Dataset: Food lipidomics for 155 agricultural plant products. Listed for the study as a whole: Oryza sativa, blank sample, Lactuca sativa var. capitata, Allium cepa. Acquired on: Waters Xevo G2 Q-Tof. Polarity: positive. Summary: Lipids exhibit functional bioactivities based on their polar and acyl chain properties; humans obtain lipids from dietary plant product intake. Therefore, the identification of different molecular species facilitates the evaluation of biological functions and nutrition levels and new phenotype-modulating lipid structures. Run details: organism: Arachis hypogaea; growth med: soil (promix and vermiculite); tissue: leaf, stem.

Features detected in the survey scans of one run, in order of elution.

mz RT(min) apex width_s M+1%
873.583 6.78 1.8e3 5 -
721.656 6.78 1.5e3 4 -
427.378 6.78 8.9e2 2 -
894.546 6.78 8.5e2 9 62
682.627 6.78 7.7e2 3 -
554.437 6.78 6.8e2 3 -
685.610 6.78 5.6e2 3 68
167.036 6.78 4.7e2 4 -
439.474 6.78 3.4e2 3 -
568.410 6.78 3.4e2 3 -
341.313 6.78 3.3e2 3 -
1054.820 6.79 7.8e2 4 -
111.091 6.79 6.8e2 4 -
1449.958 6.79 6.0e2 5 -
781.542 6.79 4.8e2 1 -
808.681 6.79 3.6e2 2 -
714.668 6.79 8.5e2 4 40
699.659 6.79 8.3e2 3 -
1468.009 6.79 6.8e2 3 -
858.692 6.79 4.0e2 3 -
191.176 6.79 3.8e2 4 -
604.538 6.80 1.8e3 5 -
698.658 6.80 1.0e3 9 -
552.534 6.80 1.7e3 8 -
479.514 6.80 1.5e3 3 -
1009.823 6.80 1.2e3 3 -
871.699 6.80 1.2e3 8 -
805.544 6.80 1.1e3 5 71
595.490 6.80 8.3e2 2 -
858.524 6.80 5.8e2 6 -
567.450 6.80 5.3e2 2 -
637.581 6.80 4.0e2 3 -
855.520 6.81 9.7e2 5 -
480.518 6.81 8.9e2 4 -
895.531 6.81 4.2e2 3 -
1008.805 6.82 1.7e3 4 -
479.521 6.82 1.4e3 4 -
700.663 6.82 1.3e3 6 -
392.287 6.82 5.4e2 6 -
1057.786 6.82 3.6e2 3 -
1467.947 6.82 3.3e2 4 -
786.612 6.83 1.3e3 6 -
857.515 6.83 1.2e3 4 -
713.644 6.83 7.7e2 4 -
766.645 6.83 7.5e2 7 -
279.157 6.83 5.1e2 3 -
730.673 6.84 7.7e2 5 -
552.427 6.84 7.1e2 4 -
710.702 6.84 5.2e2 4 -
594.487 6.84 5.0e2 5 -
682.642 6.84 4.4e2 7 -
744.693 6.84 4.3e2 5 -
497.533 6.84 4.2e2 4 -
697.479 6.84 4.0e2 8 -
712.641 6.84 3.8e2 7 -
731.667 6.84 3.5e2 6 -
896.718 6.84 3.2e2 6 -
674.639 6.85 1.1e3 6 -
635.598 6.85 1.1e3 5 -
703.662 6.85 1.0e3 7 -
398.381 6.85 6.2e2 5 -
716.531 6.85 6.2e2 8 -
710.642 6.85 4.0e2 4 -
842.669 6.85 3.3e2 4 -
701.659 6.87 2.0e3 6 -
415.395 6.87 1.6e3 6 -
688.653 6.87 1.2e3 3 49
907.261 6.87 1.2e3 4 -
595.486 6.87 1.1e3 10 -
1303.227 6.87 9.8e2 2 -
900.738 6.87 9.2e2 12 -
812.675 6.87 8.2e2 4 34
896.545 6.87 5.5e2 7 -
906.238 6.88 8.6e2 4 -
596.489 6.88 7.9e2 9 -
665.590 6.88 7.7e2 4 -
715.517 6.88 5.5e2 4 -
696.647 6.88 5.3e2 6 -
167.037 6.88 4.7e2 3 -
125.106 6.88 3.8e2 11 -
190.959 6.88 8.4e2 2 -
111.093 6.88 8.3e2 15 -
923.689 6.88 6.6e2 5 -
129.105 6.88 6.3e2 6 -
887.729 6.88 5.6e2 4 -
596.474 6.88 4.3e2 5 -
296.331 6.90 1.2e3 4 -
681.622 6.90 1.1e3 7 -
739.663 6.90 1.1e3 5 -
741.695 6.90 5.8e2 5 -
170.135 6.91 8.3e2 3 -
567.452 6.91 4.2e2 8 -
111.120 6.91 3.9e2 6 -
903.544 6.91 3.8e2 6 -
577.555 6.91 3.5e2 4 -
712.500 6.92 4.3e2 3 -
696.625 6.92 4.0e2 2 -
874.749 6.92 3.8e2 3 -
829.692 6.92 3.6e2 2 -
666.581 6.92 3.3e2 3 -
409.383 6.93 1.7e3 9 -
901.527 6.93 9.3e2 6 -
782.566 6.93 9.2e2 4 -
703.597 6.93 4.2e2 4 -
912.762 6.93 4.1e2 6 -
975.830 6.93 4.0e2 3 -
907.534 6.93 3.8e2 7 -
899.724 6.93 1.9e3 9 -
739.672 6.93 1.1e3 3 -
749.632 6.93 9.0e2 3 -
644.593 6.93 7.2e2 3 52
681.642 6.93 7.0e2 1 -
903.031 6.93 6.8e2 2 -
741.683 6.93 5.7e2 2 -
1060.834 6.93 4.1e2 4 -
156.140 6.93 3.6e2 14 -
682.612 6.94 8.5e2 5 -
691.507 6.94 8.0e2 3 -
692.512 6.94 5.8e2 1 -
429.370 6.94 5.7e2 2 -
427.379 6.94 5.2e2 4 43
338.344 6.94 4.8e2 2 -
1011.871 6.94 4.6e2 3 -
874.600 6.94 3.3e2 2 -
740.689 6.94 1.2e3 5 -
644.583 6.94 8.5e2 2 -
1451.999 6.94 7.8e2 5 -
688.493 6.94 6.9e2 12 -
410.385 6.94 6.8e2 8 -
1061.853 6.94 5.2e2 2 -
1078.852 6.94 4.5e2 3 -
902.037 6.95 1.0e3 5 98
1441.005 6.95 9.2e2 7 93
575.503 6.95 6.9e2 4 -
171.149 6.95 6.4e2 2 -
199.171 6.95 5.9e2 4 -
747.606 6.95 5.6e2 9 -
682.642 6.95 3.5e2 2 -
788.626 6.95 3.3e2 3 -
887.755 6.95 1.9e3 4 -
1449.976 6.95 1.8e3 2 -
828.648 6.95 1.0e3 4 42
552.430 6.95 1.0e3 8 -
139.124 6.95 4.1e2 10 -
393.355 6.95 3.9e2 2 -
551.426 6.95 1.5e3 9 -
735.668 6.95 4.6e2 1 -
701.675 6.95 3.9e2 2 -
740.705 6.95 3.5e2 2 -
129.106 6.95 3.4e2 2 -
537.436 6.96 1.2e3 5 -
715.506 6.96 8.0e2 2 -
665.623 6.96 5.4e2 2 -
1469.946 6.96 4.9e2 4 -
901.731 6.96 4.7e2 3 -
650.591 6.96 4.6e2 2 -
520.519 6.96 3.5e2 2 -
1470.007 6.96 1.7e3 4 21
595.475 6.96 7.4e2 2 -
718.535 6.96 6.8e2 8 -
873.721 6.96 6.2e2 1 -
899.713 6.97 1.5e3 3 -
690.500 6.97 1.3e3 2 -
1471.963 6.97 1.3e3 3 88
786.604 6.97 1.1e3 5 -
338.335 6.97 5.5e2 4 -
595.507 6.97 4.7e2 3 -
392.287 6.97 4.7e2 3 -
536.516 6.97 4.0e2 2 -
519.501 6.97 8.0e2 2 -
870.669 6.97 6.3e2 9 -
714.528 6.97 4.3e2 3 70
725.653 6.97 3.4e2 2 -
884.713 6.98 1.8e3 3 -
170.129 6.98 1.2e3 18 -
828.633 6.98 8.5e2 1 -
829.649 6.98 6.7e2 6 -
899.728 6.98 1.8e3 4 -
846.294 6.98 1.5e3 4 -
755.680 6.98 7.7e2 7 -
429.376 6.98 6.8e2 11 -
190.956 6.98 6.6e2 8 -
735.678 6.98 5.8e2 4 -
582.479 6.98 5.3e2 4 -
207.158 6.98 4.8e2 11 -
673.462 6.98 4.3e2 3 -
717.523 6.98 3.8e2 2 -
734.670 6.99 7.5e2 5 -
755.693 6.99 6.5e2 2 -
698.644 6.99 6.4e2 4 -
691.495 6.99 6.3e2 2 -
1052.853 6.99 5.1e2 8 -
864.649 6.99 4.7e2 1 -
1011.856 6.99 4.6e2 2 -
520.510 6.99 3.8e2 2 -
695.463 6.99 3.6e2 6 -
846.284 6.99 1.5e3 4 84
756.695 6.99 9.7e2 2 -
684.646 6.99 9.7e2 4 -
782.556 6.99 9.3e2 5 -
734.657 6.99 9.0e2 3 -
1060.843 6.99 8.2e2 4 -
656.580 6.99 6.7e2 3 -
1471.026 6.99 3.8e2 2 -
392.293 6.99 3.7e2 2 -
656.603 7.00 8.2e2 11 -
900.750 7.00 7.5e2 2 -
1464.982 7.00 7.3e2 3 -
870.712 7.00 7.2e2 2 -
715.489 7.00 6.5e2 2 -
301.217 7.00 6.3e2 2 -
763.688 7.00 5.2e2 4 -
1472.007 7.00 4.6e2 4 -
757.554 7.00 4.2e2 3 -
554.450 7.00 3.9e2 11 -
657.595 7.00 3.3e2 3 -
780.551 7.00 7.2e2 5 -
697.625 7.00 6.8e2 3 -
760.583 7.00 6.0e2 16 -
338.332 7.00 5.0e2 2 -
713.491 7.00 3.5e2 6 -
744.527 7.00 3.4e2 6 -
885.713 7.01 1.5e3 6 -
887.734 7.01 1.1e3 3 -
553.433 7.01 9.1e2 12 -
1061.848 7.01 7.2e2 5 -
679.618 7.01 6.4e2 5 -
699.631 7.01 4.5e2 4 -
599.503 7.01 4.1e2 7 -
279.161 7.01 3.4e2 11 -
688.481 7.01 6.9e2 9 -
1466.000 7.01 6.8e2 7 -
908.538 7.01 5.1e2 5 76
687.616 7.01 4.9e2 4 -
582.471 7.01 4.6e2 6 -
191.181 7.01 4.6e2 4 -
649.617 7.01 4.5e2 7 -
183.150 7.01 4.5e2 6 -
597.483 7.01 4.0e2 8 -
655.658 7.03 1.8e3 6 -
636.640 7.03 5.0e2 7 -
754.690 7.05 1.1e3 3 -
756.556 7.05 8.1e2 11 -
870.703 7.05 6.8e2 18 -
787.603 7.05 6.3e2 9 -
191.106 7.05 4.9e2 6 -
848.766 7.05 4.4e2 8 -
712.487 7.05 4.1e2 6 -
395.293 7.05 3.7e2 6 -
149.024 7.07 1.2e3 24 -
786.592 7.07 7.5e2 5 -
549.528 7.07 6.5e2 8 -
895.555 7.07 5.5e2 6 -
673.480 7.07 5.2e2 8 -
892.540 7.07 4.4e2 7 -
747.606 7.09 1.1e3 7 -
864.708 7.09 7.1e2 5 -
171.146 7.09 4.8e2 9 -
692.523 7.09 4.7e2 13 -
445.368 7.09 3.4e2 8 -
893.537 7.11 1.6e3 9 59
898.746 7.11 9.5e2 7 -
552.422 7.11 9.3e2 3 -
546.539 7.11 8.5e2 4 -
853.683 7.11 8.1e2 4 -
413.375 7.11 7.1e2 5 -
745.600 7.11 6.9e2 5 -
738.665 7.11 4.9e2 9 -
900.731 7.11 4.7e2 2 -
271.226 7.11 4.2e2 4 -
391.283 7.11 1.8e3 49 -
638.585 7.11 1.3e3 4 -
659.618 7.11 1.2e3 4 -
691.509 7.11 8.0e2 14 -
854.693 7.11 7.8e2 2 -
815.697 7.11 7.6e2 5 -
912.731 7.11 7.0e2 6 60
1036.819 7.11 6.5e2 6 -
780.633 7.11 6.2e2 11 -
830.651 7.11 4.7e2 6 -
409.385 7.11 3.6e2 7 -
716.666 7.12 9.9e2 6 -
828.631 7.12 8.2e2 3 -
688.509 7.12 3.7e2 5 -
686.639 7.13 9.3e2 9 -
796.633 7.13 7.4e2 4 -
553.451 7.13 7.4e2 6 -
912.741 7.13 6.3e2 8 67
688.494 7.13 5.9e2 11 -
697.477 7.13 4.6e2 8 -
771.682 7.13 3.6e2 2 -
815.720 7.13 8.9e2 3 -
543.497 7.13 8.0e2 4 -
831.650 7.13 7.4e2 5 -
889.748 7.13 6.9e2 4 -
1037.844 7.13 6.3e2 5 -
718.546 7.13 5.6e2 8 -
899.740 7.13 5.3e2 5 -
177.164 7.13 3.7e2 8 -
918.763 7.16 1.7e3 6 52
662.608 7.16 1.4e3 5 46
896.685 7.16 1.3e3 7 -
627.579 7.16 6.5e2 4 -
139.120 7.16 3.8e2 6 -
982.832 7.16 3.8e2 6 -
964.776 7.16 3.4e2 4 -
626.595 7.17 1.1e3 6 -
782.575 7.17 8.9e2 9 -
961.777 7.17 8.1e2 5 -
1443.007 7.17 7.2e2 9 80
171.152 7.17 4.9e2 10 -
912.760 7.17 4.9e2 7 -
751.913 7.17 4.6e2 3 -
1006.806 7.18 1.2e3 5 -
183.145 7.18 9.6e2 6 -
572.570 7.18 3.4e2 7 -
147.930 7.19 1.1e3 4 -
902.035 7.19 9.1e2 4 80
1021.831 7.19 5.3e2 6 -
924.739 7.19 4.9e2 7 -
892.537 7.19 4.7e2 9 -
981.807 7.20 9.3e2 11 -
894.530 7.20 7.8e2 3 -
1007.823 7.20 6.6e2 5 -
675.649 7.20 6.2e2 7 -
575.502 7.20 5.2e2 14 -
903.044 7.20 4.3e2 3 -
1469.043 7.21 1.3e3 7 -
980.810 7.21 1.3e3 14 47
652.639 7.21 1.0e3 2 -
873.568 7.21 8.9e2 6 -
726.654 7.21 7.1e2 4 -
716.528 7.21 7.0e2 3 -
780.549 7.21 4.6e2 7 -
767.648 7.22 9.4e2 3 -
831.666 7.22 5.5e2 12 -
695.466 7.22 4.8e2 8 -
897.531 7.22 4.7e2 2 -
873.553 7.22 4.7e2 10 -
581.571 7.23 1.4e3 12 -
893.549 7.23 8.5e2 4 -
942.638 7.23 6.1e2 4 -
816.668 7.23 5.5e2 4 -
155.117 7.23 4.2e2 8 -
618.616 7.23 3.8e2 3 -
749.682 7.23 3.4e2 4 -
829.631 7.23 3.3e2 5 -
551.426 7.24 1.4e3 6 47
560.560 7.24 9.0e2 2 -
565.544 7.24 8.0e2 8 -
728.672 7.24 6.3e2 5 -
543.490 7.24 4.8e2 9 -
703.623 7.24 4.1e2 5 -
862.761 7.24 3.6e2 3 -
898.711 7.25 1.4e3 5 -
1469.020 7.25 1.3e3 10 -
129.106 7.25 4.5e2 3 -
207.157 7.25 3.7e2 5 -
170.130 7.25 1.1e3 8 -
190.959 7.25 1.0e3 10 -
759.582 7.25 9.2e2 3 -
878.738 7.25 7.2e2 2 75
1443.990 7.25 5.8e2 2 -
427.381 7.25 5.6e2 3 -
896.536 7.25 5.0e2 1 -
726.685 7.25 4.6e2 5 -
301.214 7.25 4.6e2 7 -
715.516 7.25 4.3e2 3 -
786.622 7.25 4.3e2 2 -
621.593 7.25 4.0e2 4 -
895.531 7.25 3.6e2 2 -
673.474 7.25 3.3e2 6 -
560.535 7.26 9.6e2 4 -
878.722 7.26 8.8e2 4 73
873.576 7.26 8.2e2 4 -
830.677 7.26 7.9e2 4 -
129.102 7.26 5.4e2 6 -
1038.859 7.26 4.8e2 2 -
1451.991 7.26 4.1e2 4 -
681.618 7.26 4.0e2 2 -
898.723 7.26 1.4e3 2 -
700.671 7.26 8.0e2 2 -
748.687 7.26 7.0e2 6 -
784.572 7.26 4.8e2 2 -
816.641 7.26 4.1e2 2 -
815.672 7.26 1.1e3 7 68
756.540 7.26 1.1e3 2 -
718.544 7.26 9.1e2 2 -
1062.863 7.26 9.0e2 3 46
686.647 7.26 5.7e2 3 -
139.125 7.26 4.1e2 3 -
736.675 7.27 1.4e3 6 55
651.403 7.27 1.1e3 5 39
786.605 7.27 6.6e2 3 -
631.576 7.27 6.6e2 3 -
766.653 7.27 6.1e2 2 -
622.611 7.27 8.1e2 4 -
815.654 7.27 8.1e2 2 -
895.540 7.27 4.3e2 2 -
628.599 7.27 3.4e2 4 -
